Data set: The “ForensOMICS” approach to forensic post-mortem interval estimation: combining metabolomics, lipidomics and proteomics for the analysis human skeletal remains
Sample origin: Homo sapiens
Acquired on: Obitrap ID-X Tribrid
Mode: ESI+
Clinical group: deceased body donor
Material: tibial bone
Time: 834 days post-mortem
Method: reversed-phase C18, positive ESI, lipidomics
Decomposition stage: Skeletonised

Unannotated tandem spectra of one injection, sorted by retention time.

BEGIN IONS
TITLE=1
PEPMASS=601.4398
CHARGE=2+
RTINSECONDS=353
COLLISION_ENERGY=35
922.7097 13
585.4481 17
519.8619 12
415.2548 12
293.6736 12
275.9743 11
266.9262 11
253.6901 12
222.3380 10
221.1391 14
195.3148 9
194.1210 11
177.1118 17
173.4673 19
173.4582 100
161.1667 8
154.8292 8
140.0527 7
139.8311 8
137.8779 7
134.0891 18
133.0858 71
126.6643 8
123.7344 8
117.0911 7
END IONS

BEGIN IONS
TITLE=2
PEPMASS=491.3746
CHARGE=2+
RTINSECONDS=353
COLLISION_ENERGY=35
767.4617 6
767.2578 6
663.5418 6
502.2090 5
405.2908 78
404.3074 12
401.9662 6
377.2957 100
356.8496 7
288.9226 12
287.7016 5
253.9413 5
237.1117 5
220.9345 8
177.1118 16
173.4636 28
173.4545 6
163.6776 4
150.1792 4
147.3791 6
147.3694 8
147.3595 16
147.3491 10
147.3400 4
141.7992 4
133.0857 27
111.5368 3
END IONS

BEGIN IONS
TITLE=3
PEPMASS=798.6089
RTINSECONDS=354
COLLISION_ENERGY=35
730.5235 16
545.4569 100
181.0495 7
167.0703 4
155.0701 4
END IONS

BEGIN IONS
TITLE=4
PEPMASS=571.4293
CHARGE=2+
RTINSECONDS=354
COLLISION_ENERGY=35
963.3917 7
686.5224 7
611.0919 8
595.6667 8
573.3634 22
555.4367 26
554.4928 7
536.4279 7
517.2729 8
469.5695 8
394.2475 8
373.2340 10
371.2267 8
349.8548 8
296.9549 7
283.1742 9
273.3130 8
257.5673 7
243.1518 7
211.1701 6
206.1432 6
196.0337 6
177.1119 33
173.4595 100
167.7095 8
137.0596 6
134.0890 11
133.0858 67
END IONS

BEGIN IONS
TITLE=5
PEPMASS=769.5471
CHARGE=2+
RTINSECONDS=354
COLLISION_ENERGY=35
1023.2371 14
761.5274 14
709.4665 13
706.1360 13
696.7919 12
637.1204 15
545.4573 18
516.4495 14
412.3199 12
341.3410 12
221.1386 14
177.1122 37
173.4633 100
173.4543 22
170.1474 9
161.3898 11
157.4164 10
140.5935 9
140.5873 10
140.0186 9
136.9086 9
133.3853 8
133.0858 65
END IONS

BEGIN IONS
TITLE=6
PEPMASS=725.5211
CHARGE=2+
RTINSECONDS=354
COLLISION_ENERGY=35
727.0261 18
718.0089 9
483.7133 9
477.3562 8
456.4024 9
372.9904 9
342.3451 8
309.1101 8
283.1768 8
257.9845 7
251.6641 9
216.0855 9
178.1152 10
177.6143 8
177.1121 27
173.4643 100
173.4546 36
166.2655 7
161.7635 8
161.1176 7
150.5500 8
138.9066 6
134.0891 13
133.0858 65
130.3648 7
125.4643 6
END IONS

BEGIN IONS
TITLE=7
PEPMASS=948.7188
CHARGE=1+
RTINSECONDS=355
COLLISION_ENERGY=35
891.3596 100
570.8847 97
419.8567 92
394.3251 84
317.9249 87
256.2562 79
133.0856 64
100.0719 56
END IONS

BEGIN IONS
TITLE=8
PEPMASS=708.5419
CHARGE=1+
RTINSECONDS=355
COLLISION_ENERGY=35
708.5472 100
690.5372 7
672.5211 3
663.4596 14
607.3971 9
551.3346 6
495.2707 13
439.2075 9
383.1447 5
327.0807 4
227.2023 5
180.0882 4
162.0773 94
144.0666 12
126.0558 11
98.0606 3
96.0450 15
95.0859 3
END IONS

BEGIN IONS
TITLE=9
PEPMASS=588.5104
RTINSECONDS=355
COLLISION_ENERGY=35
588.5094 100
570.4990 4
472.2281 2
149.1376 2
121.1013 2
105.0697 2
95.0451 1
89.0595 3
END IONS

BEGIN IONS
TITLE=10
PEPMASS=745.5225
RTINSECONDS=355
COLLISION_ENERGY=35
745.5226 100
728.5585 2
557.7310 2
542.9284 2
427.2014 2
398.3814 2
347.2946 1
339.9380 2
242.9561 1
206.8044 2
184.0731 2
179.1193 1
169.9607 1
151.8160 2
133.0854 2
109.1010 1
89.0594 2
END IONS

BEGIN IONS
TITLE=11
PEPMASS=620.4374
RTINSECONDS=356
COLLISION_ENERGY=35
620.4415 100
603.4105 47
541.6084 15
499.8142 15
491.2836 21
443.7044 16
353.8769 15
341.3740 18
321.2425 22
277.2162 48
233.1903 26
227.2005 29
177.1122 17
133.0858 32
115.9147 15
89.0596 48
END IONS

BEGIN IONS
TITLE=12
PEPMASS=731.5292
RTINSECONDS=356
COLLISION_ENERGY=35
731.5330 100
583.5452 3
409.9162 3
203.2492 3
167.8815 2
133.0866 5
110.0128 3
89.0601 5
END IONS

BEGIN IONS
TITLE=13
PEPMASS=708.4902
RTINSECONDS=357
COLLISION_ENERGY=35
690.5366 7
672.5217 4
663.4591 18
607.3966 9
551.3330 8
495.2703 17
439.2076 9
383.1446 7
227.2024 4
222.0980 3
180.0882 8
162.0772 100
144.0665 11
126.0558 13
98.0606 5
96.0450 17
89.0603 5
END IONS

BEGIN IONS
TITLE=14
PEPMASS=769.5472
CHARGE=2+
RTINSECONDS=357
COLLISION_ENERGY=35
1300.9260 8
1257.9131 11
1256.9028 11
1213.8763 9
1092.6694 9
1081.8057 8
1080.8010 8
960.5941 9
916.5639 7
769.5468 20
761.5358 15
545.4555 12
516.4495 14
397.2431 9
353.2184 8
341.3416 19
327.2019 8
309.1897 11
283.1753 9
229.6519 9
221.6401 7
221.1384 29
199.1250 18
177.1120 69
173.4631 36
173.4538 8
133.0858 100
131.0703 9
END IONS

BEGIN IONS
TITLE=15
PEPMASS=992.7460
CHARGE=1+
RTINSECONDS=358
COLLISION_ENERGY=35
923.8477 100
899.9453 88
764.1641 79
539.3009 79
331.0757 74
191.2160 58
129.9683 49
122.9277 50
118.1394 52
100.8920 40
END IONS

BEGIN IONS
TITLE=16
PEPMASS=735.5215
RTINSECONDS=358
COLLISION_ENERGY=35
611.7500 57
457.9320 55
379.6969 66
339.0675 53
285.3531 52
276.7303 51
207.9662 48
181.9374 54
177.1122 52
133.0860 77
126.0078 36
122.0989 36
105.0235 38
90.9551 32
89.0595 96
87.0129 32
86.0963 100
END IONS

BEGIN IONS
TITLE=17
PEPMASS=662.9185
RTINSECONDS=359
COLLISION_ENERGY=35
607.3918 92
589.7274 32
551.3285 61
495.2676 100
439.2037 49
192.9987 32
148.1622 32
END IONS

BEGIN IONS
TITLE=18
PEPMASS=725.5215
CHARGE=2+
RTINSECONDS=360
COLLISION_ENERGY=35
1212.8733 7
1124.8199 8
1092.6699 6
1080.7944 9
1048.6539 6
993.7430 7
960.5960 11
916.5700 9
899.5417 7
821.1573 6
725.5192 16
718.0144 7
717.5090 14
717.0103 9
397.2448 7
385.3688 13
353.2176 12
341.3426 16
309.1915 9
243.1513 13
221.1384 21
199.1247 13
177.1121 54
175.0965 9
173.4654 33
173.4557 29
133.0858 100
131.0702 8
END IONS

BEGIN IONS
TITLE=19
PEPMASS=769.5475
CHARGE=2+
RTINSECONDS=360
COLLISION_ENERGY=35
1390.5321 7
1388.9950 8
1300.9380 8
1212.8707 10
1168.8407 9
1137.7117 11
1118.0139 7
1049.6465 9
1048.6438 9
761.5338 22
761.0310 20
670.5144 13
571.4445 10
397.2439 14
385.3690 12
377.8049 7
355.7923 10
353.2182 13
341.3422 20
309.1905 14
297.3151 8
283.1757 8
265.1642 9
221.1386 29
199.1252 11
177.1121 66
173.4594 87
133.0858 100
END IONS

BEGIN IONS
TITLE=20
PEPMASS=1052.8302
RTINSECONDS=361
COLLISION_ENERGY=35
978.7984 7
874.7339 100
648.5616 5
582.0094 7
549.4992 72
479.8748 6
438.2865 6
384.2662 7
326.2435 6
326.1992 5
317.1904 6
305.7089 6
255.1277 6
246.9866 5
234.9174 6
227.1754 11
199.1807 6
177.1119 8
133.0858 19
132.0817 4
128.1072 5
END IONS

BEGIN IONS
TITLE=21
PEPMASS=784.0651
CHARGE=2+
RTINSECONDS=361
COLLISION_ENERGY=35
1522.0598 17
1269.1310 16
902.7358 14
840.9809 16
693.2310 18
670.5119 24
653.1514 15
426.5885 15
273.2461 13
269.1308 12
253.3969 12
200.1335 12
184.0734 22
174.4176 10
173.4652 100
173.4556 78
171.2719 10
168.9611 10
155.9707 10
149.6508 10
139.0481 9
134.8829 10
END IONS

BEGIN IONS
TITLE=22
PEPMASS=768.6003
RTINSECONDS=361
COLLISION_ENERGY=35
515.4470 100
350.4283 51
337.1687 48
263.1272 50
249.1402 44
169.8868 40
108.9902 32
90.0841 26
86.1065 26
END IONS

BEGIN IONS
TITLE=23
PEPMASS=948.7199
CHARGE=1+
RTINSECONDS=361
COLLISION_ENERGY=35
932.6954 100
900.9950 57
802.0157 55
544.7086 58
374.8102 49
202.7655 49
200.8659 47
177.1121 59
174.0942 42
173.1095 42
140.0070 40
133.0858 97
109.9402 29
109.9356 29
107.9763 29
END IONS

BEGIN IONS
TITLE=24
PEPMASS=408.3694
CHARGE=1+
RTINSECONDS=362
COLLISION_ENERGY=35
196.1262 75
195.1228 100
110.8725 27
103.0145 28
89.0597 76
80.9477 80
73.1022 26
69.9646 30
END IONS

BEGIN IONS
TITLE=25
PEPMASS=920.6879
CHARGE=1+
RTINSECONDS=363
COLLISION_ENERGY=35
710.4770 58
607.1891 64
541.5565 55
436.3394 60
392.3185 59
240.0849 64
225.7768 57
194.1245 53
190.0391 49
176.9247 47
176.1281 48
174.9343 54
133.0860 100
END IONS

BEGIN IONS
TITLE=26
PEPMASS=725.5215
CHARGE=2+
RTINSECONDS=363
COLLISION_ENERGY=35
1212.8879 9
1028.3546 7
960.5880 10
942.6122 7
855.5189 10
828.5142 8
767.4575 8
725.5190 12
717.0041 11
687.3423 7
571.3779 7
441.8991 7
385.3671 11
341.3413 10
283.1758 7
243.1513 9
226.1419 6
221.1384 27
208.1417 6
199.1254 7
177.6883 6
177.1122 41
175.0961 6
173.4619 77
168.9538 6
141.2215 6
133.0858 100
131.0700 12
END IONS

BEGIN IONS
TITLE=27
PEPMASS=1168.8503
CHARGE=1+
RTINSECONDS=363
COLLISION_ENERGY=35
618.1265 41
439.9463 37
430.6892 41
392.9021 39
355.9764 37
219.7518 33
207.1659 35
168.8979 36
151.1308 31
133.0858 100
END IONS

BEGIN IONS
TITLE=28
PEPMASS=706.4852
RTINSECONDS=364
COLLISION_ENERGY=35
526.8523 47
526.5488 57
469.3679 56
469.3338 49
424.0672 48
332.3764 46
312.2513 40
308.3195 40
263.1899 41
222.1308 50
184.0742 81
150.9835 51
89.0600 100
END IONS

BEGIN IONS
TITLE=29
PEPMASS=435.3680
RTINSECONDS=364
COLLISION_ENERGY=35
403.8111 7
293.0129 6
286.1133 6
189.5519 6
177.2904 6
173.4592 100
146.3124 6
137.7667 6
130.2868 6
105.6753 6
75.3146 5
72.3667 6
END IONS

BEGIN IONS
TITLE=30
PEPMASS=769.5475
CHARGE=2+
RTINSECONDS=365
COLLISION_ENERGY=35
1257.9075 8
1213.8779 8
1169.8470 6
1136.6948 7
1125.8280 9
1092.6769 10
1048.6536 9
1005.6171 7
960.5972 8
916.5668 9
899.5469 7
872.5422 7
761.5357 13
761.0310 7
670.5140 20
571.4420 11
385.3690 13
353.2158 7
341.3414 16
327.2017 11
265.1644 7
251.6644 7
221.1383 26
199.1249 12
177.1120 58
173.4595 43
133.0858 100
131.0702 8
END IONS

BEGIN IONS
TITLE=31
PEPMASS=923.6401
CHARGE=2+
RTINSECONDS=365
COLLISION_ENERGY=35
1584.7729 13
1527.9095 13
565.8299 12
523.9661 11
512.9886 10
483.5749 10
395.8534 10
357.2218 10
221.1375 12
203.9620 9
179.3847 9
177.1117 13
173.4592 100
155.6461 9
END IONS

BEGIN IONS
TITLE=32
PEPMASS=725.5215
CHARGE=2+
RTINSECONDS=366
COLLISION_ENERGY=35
725.5262 17
553.0659 13
479.9405 11
373.7924 9
291.1003 9
233.9009 9
221.1387 12
186.2076 10
179.3230 7
177.1119 30
173.4595 100
169.8699 8
140.7221 7
135.4496 7
133.0858 60
END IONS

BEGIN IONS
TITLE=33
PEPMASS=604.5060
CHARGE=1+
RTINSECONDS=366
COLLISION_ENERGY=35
604.5053 100
586.4933 2
565.2807 1
487.4977 1
338.0026 1
331.2702 1
309.1693 1
270.8839 1
261.8148 1
222.9574 1
201.2388 1
196.1192 1
177.1269 1
144.0240 1
110.0534 1
105.8500 1
105.0696 1
END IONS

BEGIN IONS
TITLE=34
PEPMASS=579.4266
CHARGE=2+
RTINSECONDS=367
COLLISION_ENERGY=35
908.4290 12
843.5157 12
807.7270 12
568.6696 15
364.9374 11
313.3104 16
265.1651 15
262.3546 10
259.3578 12
243.1509 19
221.1382 31
177.1122 46
173.4646 100
173.4550 45
135.5671 9
134.5664 10
133.0858 94
130.5013 8
118.1409 7
117.0910 15
114.9109 7
108.9695 6
107.8136 6
END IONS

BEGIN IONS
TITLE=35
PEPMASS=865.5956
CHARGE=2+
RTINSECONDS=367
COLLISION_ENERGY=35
1352.1882 24
1115.0352 22
818.2223 23
579.0535 24
556.4782 20
489.5555 19
357.3364 22
342.8698 17
312.5964 21
245.1362 22
236.8708 21
209.9567 20
178.8819 19
177.1124 27
173.4646 100
173.4551 56
164.1116 16
147.4166 16
147.3811 15
147.3715 27
147.3615 56
147.3516 47
147.3419 25
147.3326 21
END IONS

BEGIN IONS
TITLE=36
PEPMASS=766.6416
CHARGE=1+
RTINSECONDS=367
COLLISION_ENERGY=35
722.5883 68
714.0682 16
694.5917 38
623.5197 100
622.5166 21
506.4397 80
505.4369 29
478.4459 50
477.4421 31
386.7062 14
218.1583 29
217.1546 93
213.1594 21
185.1646 36
171.2187 12
129.0269 10
87.0996 8
86.0963 62
END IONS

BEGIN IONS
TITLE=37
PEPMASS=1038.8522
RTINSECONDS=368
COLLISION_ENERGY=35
981.4975 6
874.7351 100
842.3228 6
549.4991 73
262.8362 5
227.1756 8
149.1667 6
142.1235 5
100.1120 56
END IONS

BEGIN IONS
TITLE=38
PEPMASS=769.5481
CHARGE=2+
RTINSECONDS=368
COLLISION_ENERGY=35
1301.9265 8
1300.9236 10
1257.9132 6
1213.8756 6
1168.8490 10
1048.6456 6
1005.6270 7
1004.6196 8
960.5970 8
916.5666 9
761.5352 13
761.0339 9
670.5163 8
397.2445 6
385.3694 11
353.2174 5
341.3419 12
309.1902 11
283.1752 6
265.1647 5
243.1516 11
221.1383 23
199.1252 12
177.1122 50
173.4615 35
161.1170 6
133.0858 100
131.0702 8
END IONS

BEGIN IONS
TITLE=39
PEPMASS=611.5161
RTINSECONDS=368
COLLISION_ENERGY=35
611.5147 100
548.5313 1
173.4627 4
END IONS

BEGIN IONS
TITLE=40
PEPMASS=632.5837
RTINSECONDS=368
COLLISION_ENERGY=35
632.5875 100
569.5117 51
341.4111 43
313.0777 50
168.0053 34
166.0318 39
118.0900 36
106.0728 38
105.1002 41
97.8758 38
89.0597 49
END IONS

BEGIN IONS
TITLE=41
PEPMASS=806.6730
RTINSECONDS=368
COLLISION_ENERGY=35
743.1523 27
725.7266 20
723.1852 26
692.6331 24
648.5308 66
517.4355 39
489.4412 34
464.0486 27
358.2700 28
323.9499 19
245.1861 100
199.1802 24
133.0858 32
123.1622 14
END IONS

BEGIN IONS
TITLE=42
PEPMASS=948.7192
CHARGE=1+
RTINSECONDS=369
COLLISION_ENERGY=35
932.6994 41
839.9370 39
705.4524 40
537.9515 39
249.8721 36
213.2458 35
183.0315 32
177.1116 62
133.0858 100
120.0732 25
115.9595 24
101.9314 21
END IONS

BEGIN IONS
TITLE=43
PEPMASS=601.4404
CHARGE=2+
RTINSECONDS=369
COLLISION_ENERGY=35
989.9339 11
603.4902 14
585.4482 16
533.6238 14
526.5358 14
308.4617 10
273.4000 10
230.4142 10
227.2042 10
221.1382 15
220.1248 9
193.1538 11
177.1124 17
174.1696 9
173.4634 100
172.9270 9
166.5303 11
149.1157 9
142.9814 8
134.0892 11
133.0858 68
126.5067 8
126.2616 7
117.0907 8
116.0321 8
110.2996 7
END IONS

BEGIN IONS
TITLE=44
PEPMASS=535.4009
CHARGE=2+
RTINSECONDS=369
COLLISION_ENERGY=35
740.4634 16
706.7626 14
591.3045 13
495.5497 14
387.0949 13
301.0381 14
298.2738 21
280.2633 59
274.5635 13
256.2633 16
251.6653 12
221.1384 22
217.2830 13
197.0528 13
178.1160 14
177.1121 52
173.4641 72
173.4548 24
152.0062 13
147.3778 12
147.3693 15
147.3587 44
147.3487 18
147.3390 18
146.4816 12
134.0892 12
133.0858 100
117.0909 12
END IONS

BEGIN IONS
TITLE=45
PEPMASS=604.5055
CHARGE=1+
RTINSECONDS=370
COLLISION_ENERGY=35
604.5049 100
586.4946 1
517.9252 1
336.8860 1
303.2894 1
275.9428 1
207.1022 1
201.9594 1
89.0599 1
81.0697 1
END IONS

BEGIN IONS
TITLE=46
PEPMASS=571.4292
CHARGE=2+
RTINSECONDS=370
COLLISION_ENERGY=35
655.7949 16
573.4893 43
573.3623 49
556.4446 21
555.4376 43
411.3349 18
373.2353 25
372.2314 24
371.2290 33
318.0739 15
243.6539 16
233.6761 15
192.6562 15
177.1121 57
173.4583 94
162.8057 11
162.1140 13
136.3995 10
134.0892 28
133.0858 100
131.6725 12
117.0909 16
END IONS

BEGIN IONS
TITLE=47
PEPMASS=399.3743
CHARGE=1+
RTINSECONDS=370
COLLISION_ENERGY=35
399.3739 100
296.2937 3
123.0915 11
111.0914 7
END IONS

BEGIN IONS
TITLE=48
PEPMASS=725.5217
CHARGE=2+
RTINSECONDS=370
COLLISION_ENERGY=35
1256.8954 7
1212.8711 8
1168.8586 8
1048.6459 7
1036.7722 8
1004.6199 7
960.5910 8
916.5660 12
725.5226 14
717.0072 8
397.2438 7
385.3682 10
353.2174 9
341.3419 16
327.2018 7
309.1903 8
297.3148 8
283.1755 9
265.1640 7
229.6520 7
221.1384 28
199.1251 10
177.1122 46
175.0967 7
173.4675 8
173.4581 34
133.0858 100
131.0703 9
END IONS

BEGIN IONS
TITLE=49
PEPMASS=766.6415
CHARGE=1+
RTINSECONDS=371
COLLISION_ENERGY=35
721.5852 38
693.5903 29
622.5176 44
600.7702 25
562.9893 23
558.3224 23
505.4373 83
477.4423 30
330.2402 25
217.1549 100
185.1646 19
122.9358 14
86.0963 66
END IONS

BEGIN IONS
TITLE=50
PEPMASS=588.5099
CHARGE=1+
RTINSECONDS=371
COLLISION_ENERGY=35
588.5101 100
570.4989 2
END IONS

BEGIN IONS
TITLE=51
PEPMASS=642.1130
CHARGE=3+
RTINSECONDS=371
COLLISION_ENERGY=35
1556.3097 11
1553.0588 12
624.5090 18
624.4340 11
597.4548 15
528.3768 10
429.2317 11
318.7061 10
274.3742 11
271.1610 12
248.8451 11
241.2161 24
221.1384 15
181.5715 9
177.1123 23
173.4630 100
171.2552 8
163.0759 8
156.1269 7
153.7232 8
END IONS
